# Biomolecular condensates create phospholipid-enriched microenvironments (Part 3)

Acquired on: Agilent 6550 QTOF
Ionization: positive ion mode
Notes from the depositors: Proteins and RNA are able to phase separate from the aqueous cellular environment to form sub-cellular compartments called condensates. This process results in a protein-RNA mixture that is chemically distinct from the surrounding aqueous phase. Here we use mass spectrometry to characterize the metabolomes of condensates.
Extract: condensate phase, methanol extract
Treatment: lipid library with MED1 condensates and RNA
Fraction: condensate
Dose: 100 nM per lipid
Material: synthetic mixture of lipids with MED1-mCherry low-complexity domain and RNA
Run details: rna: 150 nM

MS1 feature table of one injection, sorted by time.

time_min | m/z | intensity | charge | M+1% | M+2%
8.71 | 791.563 | 1.5e4 | 2 | 92 | -
8.71 | 219.063 | 8.1e3 | - | - | -
8.71 | 247.226 | 6.7e3 | - | - | -
8.73 | 514.360 | 1.3e4 | 2 | 48 | -
8.73 | 176.103 | 1.0e4 | - | - | -
8.73 | 188.075 | 8.7e3 | - | - | -
8.74 | 223.169 | 1.0e4 | - | - | -
8.76 | 277.104 | 4.7e4 | - | - | -
8.76 | 341.189 | 1.8e4 | - | - | -
8.76 | 217.083 | 1.7e4 | - | - | -
8.76 | 169.170 | 1.3e4 | - | - | -
8.78 | 741.516 | 1.7e4 | 2 | 89 | -
8.78 | 146.045 | 1.5e4 | - | - | -
8.78 | 327.252 | 1.2e4 | - | - | -
8.78 | 342.060 | 9.5e3 | - | - | -
8.78 | 251.131 | 8.3e3 | - | - | -
8.78 | 287.190 | 5.9e3 | - | - | -
8.78 | 316.248 | 5.7e3 | - | - | -
8.79 | 281.136 | 2.5e4 | - | - | -
8.79 | 742.394 | 1.4e4 | - | - | -
8.79 | 291.158 | 8.8e3 | - | - | -
8.79 | 58.064 | 8.4e3 | - | - | -
8.79 | 644.427 | 8.2e3 | - | - | -
8.79 | 254.222 | 8.0e3 | - | - | -
8.79 | 214.184 | 5.0e3 | - | - | -
8.81 | 155.081 | 2.3e4 | - | - | -
8.81 | 265.142 | 6.9e3 | - | - | -
8.83 | 233.077 | 4.8e4 | - | - | -
8.83 | 290.125 | 1.0e4 | - | - | -
8.83 | 778.399 | 7.9e3 | - | - | -
8.83 | 155.106 | 6.8e3 | - | - | -
8.84 | 144.066 | 1.0e4 | - | - | -
8.84 | 100.112 | 7.9e3 | - | - | -
8.84 | 233.190 | 7.0e3 | - | - | -
8.84 | 182.080 | 6.6e3 | - | - | -
8.84 | 261.106 | 6.1e3 | - | - | -
8.84 | 612.093 | 6.0e3 | - | - | -
8.84 | 139.118 | 5.7e3 | - | - | -
8.84 | 127.075 | 5.3e3 | - | - | -
8.84 | 270.142 | 4.8e3 | - | - | -
8.86 | 148.060 | 3.4e4 | - | - | -
8.86 | 267.159 | 1.7e4 | - | - | -
8.86 | 226.076 | 1.2e4 | - | - | -
8.86 | 202.180 | 7.3e3 | - | - | -
8.86 | 148.096 | 6.7e3 | - | - | -
8.86 | 329.271 | 6.4e3 | - | - | -
8.86 | 241.144 | 6.4e3 | - | - | -
8.86 | 193.123 | 5.9e3 | - | - | -
8.86 | 250.223 | 5.3e3 | - | - | -
8.86 | 214.145 | 4.9e3 | - | - | -
8.88 | 410.218 | 2.1e4 | 1 | 27 | -
8.88 | 416.217 | 7.2e3 | - | - | -
8.88 | 156.078 | 7.1e3 | - | - | -
8.88 | 268.162 | 5.7e3 | - | - | -
8.88 | 201.114 | 5.5e3 | - | - | -
8.88 | 274.196 | 5.1e3 | - | - | -
8.88 | 331.300 | 5.1e3 | - | - | -
8.88 | 333.315 | 5.0e3 | - | - | -
8.88 | 298.243 | 5.0e3 | - | - | -
8.88 | 194.080 | 4.9e3 | - | - | -
8.89 | 287.233 | 3.4e4 | - | - | -
8.89 | 255.232 | 2.1e4 | - | - | -
8.89 | 239.164 | 1.6e4 | - | - | -
8.89 | 777.545 | 8.1e3 | 2 | 99 | -
8.89 | 208.128 | 7.9e3 | - | - | -
8.89 | 234.185 | 7.8e3 | - | - | -
8.89 | 194.116 | 7.7e3 | - | - | -
8.89 | 109.101 | 7.0e3 | - | - | -
8.89 | 254.144 | 6.4e3 | - | - | -
8.89 | 473.265 | 6.3e3 | - | - | -
8.89 | 42.031 | 6.0e3 | - | - | -
8.89 | 369.335 | 5.4e3 | - | - | -
8.89 | 328.252 | 5.0e3 | - | - | -
8.91 | 426.212 | 3.0e4 | 1 | 30 | -
8.91 | 215.067 | 2.0e4 | - | - | -
8.91 | 276.191 | 1.2e4 | - | - | -
8.91 | 376.212 | 1.1e4 | - | - | -
8.91 | 444.223 | 9.4e3 | - | - | -
8.91 | 288.232 | 7.4e3 | - | - | -
8.91 | 458.241 | 7.1e3 | - | - | -
8.91 | 212.022 | 6.2e3 | - | - | -
8.91 | 184.170 | 5.6e3 | - | - | -
8.93 | 149.023 | 3.3e4 | - | - | -
8.93 | 216.159 | 7.4e3 | - | - | -
8.93 | 329.259 | 7.0e3 | - | - | -
8.93 | 298.277 | 5.5e3 | - | - | -
8.93 | 319.292 | 5.4e3 | - | - | -
8.93 | 230.065 | 4.9e3 | - | - | -
8.94 | 536.371 | 1.2e4 | 2 | 51 | -
8.94 | 254.140 | 7.1e3 | - | - | -
8.94 | 343.288 | 7.0e3 | - | - | -
8.94 | 171.106 | 4.8e3 | - | - | -
8.96 | 121.063 | 1.5e4 | - | - | -
8.96 | 406.234 | 1.2e4 | - | - | -
8.96 | 299.160 | 8.6e3 | - | - | -
8.96 | 341.300 | 8.1e3 | - | - | -
8.96 | 256.187 | 8.0e3 | - | - | -
8.96 | 240.201 | 6.7e3 | - | - | -
8.96 | 254.217 | 6.2e3 | - | - | -
8.96 | 144.063 | 5.9e3 | - | - | -
8.98 | 121.051 | 2.5e4 | - | - | -
8.98 | 149.060 | 1.8e4 | - | - | -
8.98 | 323.185 | 1.8e4 | 1 | 31 | -
8.98 | 205.159 | 1.4e4 | - | - | -
8.98 | 265.180 | 1.3e4 | - | - | -
8.98 | 257.176 | 1.3e4 | - | - | -
8.98 | 303.269 | 1.2e4 | - | - | -
8.98 | 429.257 | 1.1e4 | - | - | -
8.98 | 342.015 | 1.0e4 | - | - | -
8.98 | 813.572 | 8.8e3 | 2 | 92 | -
8.98 | 337.211 | 7.4e3 | - | - | -
8.98 | 281.248 | 7.2e3 | - | - | -
8.98 | 460.260 | 6.5e3 | - | - | -
8.98 | 228.200 | 6.3e3 | - | - | -
8.98 | 336.326 | 6.0e3 | - | - | -
8.98 | 534.268 | 5.2e3 | - | - | -
8.99 | 430.245 | 4.2e4 | 1 | 26 | -
8.99 | 219.099 | 3.6e4 | - | - | -
8.99 | 396.238 | 2.5e4 | 1 | 27 | -
8.99 | 444.257 | 2.4e4 | 1 | 27 | -
8.99 | 74.059 | 2.2e4 | - | - | -
8.99 | 379.249 | 1.9e4 | 2 | 31 | -
8.99 | 249.185 | 1.3e4 | - | - | -
8.99 | 236.130 | 1.1e4 | - | - | -
8.99 | 104.070 | 8.9e3 | - | - | -
8.99 | 197.117 | 7.9e3 | - | - | -
8.99 | 296.192 | 7.2e3 | - | - | -
8.99 | 208.133 | 7.0e3 | - | - | -
8.99 | 278.255 | 6.6e3 | - | - | -
8.99 | 201.112 | 6.5e3 | - | - | -
8.99 | 745.418 | 6.5e3 | - | - | -
8.99 | 491.011 | 6.5e3 | 3 | 88 | -
8.99 | 340.215 | 6.1e3 | - | - | -
8.99 | 456.260 | 5.6e3 | - | - | -
8.99 | 332.242 | 5.0e3 | - | - | -
8.99 | 284.227 | 5.0e3 | - | - | -
8.99 | 249.144 | 4.8e3 | - | - | -
9.01 | 763.530 | 1.5e4 | 2 | 79 | -
9.01 | 241.176 | 1.4e4 | - | - | -
9.01 | 297.274 | 1.1e4 | - | - | -
9.01 | 188.086 | 1.1e4 | - | - | -
9.01 | 713.012 | 9.2e3 | - | - | -
9.01 | 354.281 | 7.5e3 | - | - | -
9.01 | 289.138 | 6.6e3 | - | - | -
9.01 | 342.301 | 6.3e3 | - | - | -
9.01 | 211.166 | 5.9e3 | - | - | -
9.01 | 201.107 | 5.9e3 | - | - | -
9.03 | 359.007 | 4.7e4 | - | - | -
9.03 | 261.084 | 3.0e4 | - | - | -
9.03 | 162.004 | 2.9e4 | - | - | -
9.03 | 224.128 | 2.2e4 | - | - | -
9.03 | 335.146 | 1.2e4 | - | - | -
9.03 | 359.183 | 1.1e4 | - | - | -
9.03 | 922.010 | 1.0e4 | - | - | -
9.03 | 301.236 | 1.0e4 | - | - | -
9.03 | 279.193 | 8.6e3 | - | - | -
9.03 | 281.139 | 8.4e3 | - | - | -
9.03 | 709.016 | 8.1e3 | - | - | -
9.03 | 711.013 | 7.8e3 | - | - | -
9.03 | 376.994 | 7.7e3 | - | - | -
9.03 | 300.256 | 7.2e3 | - | - | -
9.03 | 289.143 | 6.8e3 | - | - | -
9.03 | 647.101 | 5.8e3 | - | - | -
9.03 | 337.234 | 5.7e3 | - | - | -
9.03 | 214.184 | 5.6e3 | - | - | -
9.03 | 250.222 | 5.6e3 | - | - | -
9.03 | 347.327 | 5.2e3 | - | - | -
9.04 | 238.144 | 2.9e4 | - | - | -
9.04 | 354.078 | 2.3e4 | - | - | -
9.04 | 350.119 | 2.1e4 | - | - | -
9.04 | 364.099 | 1.9e4 | - | - | -
9.04 | 86.059 | 1.9e4 | - | - | -
9.04 | 208.169 | 1.8e4 | - | - | -
9.04 | 253.044 | 1.8e4 | - | - | -
9.04 | 278.183 | 1.4e4 | - | - | -
9.04 | 111.091 | 1.3e4 | - | - | -
9.04 | 341.269 | 9.6e3 | - | - | -
9.04 | 252.125 | 9.1e3 | - | - | -
9.04 | 314.271 | 8.5e3 | - | - | -
9.04 | 299.163 | 8.3e3 | - | - | -
9.04 | 474.271 | 7.4e3 | - | - | -
9.04 | 299.182 | 7.1e3 | - | - | -
9.04 | 323.219 | 6.9e3 | - | - | -
9.04 | 194.113 | 6.9e3 | - | - | -
9.04 | 235.204 | 5.9e3 | - | - | -
9.04 | 314.238 | 5.2e3 | - | - | -
9.04 | 157.058 | 5.0e3 | - | - | -
9.06 | 407.188 | 4.4e4 | 1 | 19 | -
9.06 | 222.144 | 1.5e4 | - | - | -
9.06 | 178.105 | 9.6e3 | - | - | -
9.06 | 285.167 | 9.5e3 | - | - | -
9.06 | 339.339 | 8.1e3 | - | - | -
9.06 | 181.118 | 8.0e3 | - | - | -
9.06 | 252.166 | 7.1e3 | - | - | -
9.06 | 195.107 | 7.0e3 | - | - | -
9.06 | 316.177 | 6.8e3 | - | - | -
9.06 | 291.194 | 6.6e3 | - | - | -
9.06 | 385.207 | 6.1e3 | - | - | -
9.06 | 344.280 | 5.3e3 | - | - | -
9.08 | 352.230 | 2.2e4 | - | - | -
